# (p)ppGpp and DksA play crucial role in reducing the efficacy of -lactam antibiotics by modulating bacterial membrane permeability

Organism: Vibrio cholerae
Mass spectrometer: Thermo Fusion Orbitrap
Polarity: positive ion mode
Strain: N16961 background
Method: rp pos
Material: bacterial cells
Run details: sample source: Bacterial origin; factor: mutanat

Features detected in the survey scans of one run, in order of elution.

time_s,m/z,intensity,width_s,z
10,218.1832,4.4e3,7,-
10,191.1794,3.7e3,39,-
11,179.1066,5.6e3,21,-
11,173.0789,3.4e3,7,-
13,115.0389,6.2e3,21,-
13,243.1956,3.1e3,12,-
15,160.0969,3.8e3,35,-
15,88.9527,3.3e3,23,-
15,299.1984,2.5e3,14,-
17,175.0966,2.4e3,14,-
19,100.0758,4.2e3,53,-
19,163.0390,3.5e3,18,-
19,173.0805,3.2e3,11,-
19,128.0194,3.0e3,21,-
20,329.0053,3.7e3,18,-
20,102.0632,3.1e3,16,-
22,118.0945,3.6e3,23,-
24,320.2878,4.4e3,32,-
24,150.0059,3.3e3,23,-
24,334.1887,2.9e3,30,-
24,145.0347,2.4e3,12,-
26,158.0813,4.7e3,32,-
26,316.1333,4.0e3,11,-
26,143.0816,3.4e3,23,-
26,181.0850,3.2e3,18,-
27,374.1031,9.5e3,18,-
27,234.9518,4.4e3,16,-
27,284.9286,4.0e3,16,-
27,405.1245,3.2e3,23,-
27,173.0804,2.7e3,9,-
29,141.0910,1.2e4,46,-
29,153.0547,4.2e3,80,-
29,139.0503,4.0e3,21,-
29,250.2014,3.8e3,18,-
31,113.0190,3.9e3,16,-
31,118.9791,3.1e3,23,-
31,465.1277,2.8e3,12,-
33,594.1581,4.5e3,39,-
34,207.2108,4.1e3,11,-
34,231.1956,3.8e3,18,-
34,141.0547,3.4e3,23,-
34,194.1469,3.3e3,14,-
34,126.0995,3.0e3,12,-
36,184.0580,1.7e4,9,-
36,313.2140,1.5e4,11,-
36,237.1840,6.6e3,16,-
36,195.1001,3.5e3,11,-
36,131.9505,3.4e3,21,-
36,130.1308,3.4e3,12,-
36,236.2091,3.4e3,28,-
38,80.9480,1.0e4,12,-
38,468.1019,9.7e3,9,-
38,145.0860,3.9e3,43,-
38,172.9924,3.4e3,16,-
38,173.0801,3.4e3,16,-
40,115.0388,7.6e3,21,-
40,223.1604,6.9e3,19,-
40,97.0077,5.6e3,37,-
40,88.0394,4.5e3,18,-
40,289.2374,3.8e3,19,-
42,98.9843,1.4e4,12,-
42,171.1016,6.9e3,28,-
42,151.9747,3.8e3,14,-
42,161.1325,3.7e3,41,-
42,223.0965,3.6e3,25,-
42,251.1644,3.3e3,12,-
42,142.1308,3.0e3,12,-
43,130.0499,1.7e4,11,-
43,128.1071,3.7e3,14,-
43,175.1111,3.3e3,30,-
45,129.0545,6.2e3,23,-
47,179.1063,5.2e3,21,-
47,189.1122,4.5e3,25,-
47,164.1363,3.6e3,14,-
47,159.0132,3.1e3,21,-
47,428.3820,3.0e3,11,-
49,112.0839,4.8e3,50,-
49,100.1122,3.8e3,50,-
49,95.0605,3.7e3,25,-
50,284.9286,4.3e3,16,-
50,217.1589,3.9e3,11,-
50,143.9590,3.8e3,14,-
50,218.1832,3.0e3,19,-
52,206.1024,8.9e3,19,-
52,187.0965,6.2e3,81,-
52,135.9454,6.0e3,50,-
52,195.9665,4.1e3,11,-
52,196.1777,3.8e3,16,-
52,143.0816,3.8e3,37,-
52,150.0059,3.7e3,16,-
52,243.1955,3.7e3,39,-
52,113.0190,3.4e3,21,-
52,316.1334,3.1e3,11,-
54,130.9652,1.7e4,18,-
54,191.1794,4.6e3,25,-
54,207.2108,4.6e3,14,-
54,362.1388,4.1e3,30,-
54,70.0653,3.8e3,43,-
54,250.1883,3.5e3,14,-
54,251.2007,3.2e3,16,-
54,117.1023,3.1e3,23,-
54,145.0347,3.1e3,16,-
56,179.1063,4.9e3,34,-
56,404.1273,4.1e3,57,-
56,251.2369,3.7e3,21,-
56,141.0659,2.8e3,9,-
58,115.0390,7.1e3,19,-
58,140.0320,5.4e3,117,-
58,121.0166,4.9e3,44,-
58,223.1603,4.6e3,18,-
58,96.0890,4.3e3,55,-
58,104.0707,3.2e3,64,-
58,205.0119,2.7e3,14,-
59,183.1015,8.2e3,27,-
59,373.0807,6.6e3,103,-
59,176.9845,6.2e3,32,-
59,405.1246,5.1e3,25,-
59,280.9937,5.0e3,41,-
59,280.0968,3.3e3,32,-
61,141.0907,1.1e4,12,-
61,164.9845,7.5e3,23,-
61,241.2050,5.1e3,32,-
61,136.1203,4.7e3,58,-
61,266.9780,4.4e3,32,-
61,560.0794,3.9e3,14,-
61,161.1173,3.9e3,58,-
63,159.1129,5.3e3,51,-
63,177.0071,5.0e3,48,-
63,203.0162,4.8e3,41,-
63,241.9541,4.1e3,16,-
63,118.9791,3.7e3,27,-
63,306.2428,3.7e3,64,-
63,158.1257,3.4e3,28,-
65,133.0347,1.1e4,35,-
65,95.0493,5.6e3,48,-
65,120.0198,5.3e3,34,-
65,101.0033,4.6e3,55,-
65,80.9480,3.7e3,30,-
65,151.9746,3.0e3,9,-
65,450.1135,3.0e3,16,-
66,116.0166,4.4e3,12,-
66,256.1601,4.2e3,39,-
66,81.0449,4.1e3,50,-
66,173.0803,3.9e3,25,-
66,115.0503,3.6e3,28,-
68,181.0712,4.9e3,69,-
68,127.0347,4.7e3,41,-
68,267.2320,4.1e3,46,-
68,141.0547,3.8e3,18,-
68,201.1122,3.7e3,48,-
68,159.0132,3.7e3,19,-
68,189.1638,3.6e3,53,-
70,161.9814,5.7e3,96,-
70,115.0387,4.8e3,25,-
70,239.1490,4.0e3,96,-
70,179.1794,3.9e3,39,-
70,197.1173,3.6e3,12,-
70,334.1887,3.0e3,14,-
72,277.2649,7.0e3,83,-
72,431.0859,5.0e3,120,-
72,107.0010,2.9e3,21,-
73,149.0122,5.6e3,74,-
73,252.1888,3.9e3,41,-
73,145.0346,3.4e3,9,-
73,265.2163,3.1e3,18,-
73,139.0503,2.9e3,23,-
75,234.0973,8.3e3,57,-
75,171.9917,5.2e3,9,-
75,172.1413,4.6e3,64,-
75,128.1071,4.2e3,117,-
75,155.1337,3.0e3,9,-
77,143.9969,1.1e4,11,-
77,356.0691,1.1e4,188,-
77,158.0029,1.1e4,16,-
77,332.2797,1.1e4,19,-
77,128.0194,8.6e3,9,-
77,84.0809,8.4e3,16,-
77,184.9856,7.6e3,12,-
77,113.9638,5.7e3,16,-
77,203.1431,5.1e3,182,-
77,182.9852,4.8e3,11,-
79,70.0653,5.1e3,27,-
81,211.1329,5.0e3,28,-
81,324.2170,4.4e3,7,-
81,223.0964,4.1e3,32,-
81,124.1202,3.4e3,25,-
82,143.9591,5.2e3,48,-
84,428.3818,5.0e3,39,-
86,96.0890,4.0e3,19,-
86,225.1487,3.9e3,12,-
86,194.1468,3.5e3,41,-
86,143.0340,3.3e3,51,-
86,234.9517,2.7e3,18,-
86,197.1157,2.7e3,7,-
86,316.1332,2.7e3,16,-
88,130.9652,1.7e4,30,-
88,163.0605,5.2e3,124,-
88,405.1245,2.8e3,7,-
89,465.1276,4.2e3,34,-
89,100.1122,3.9e3,30,-
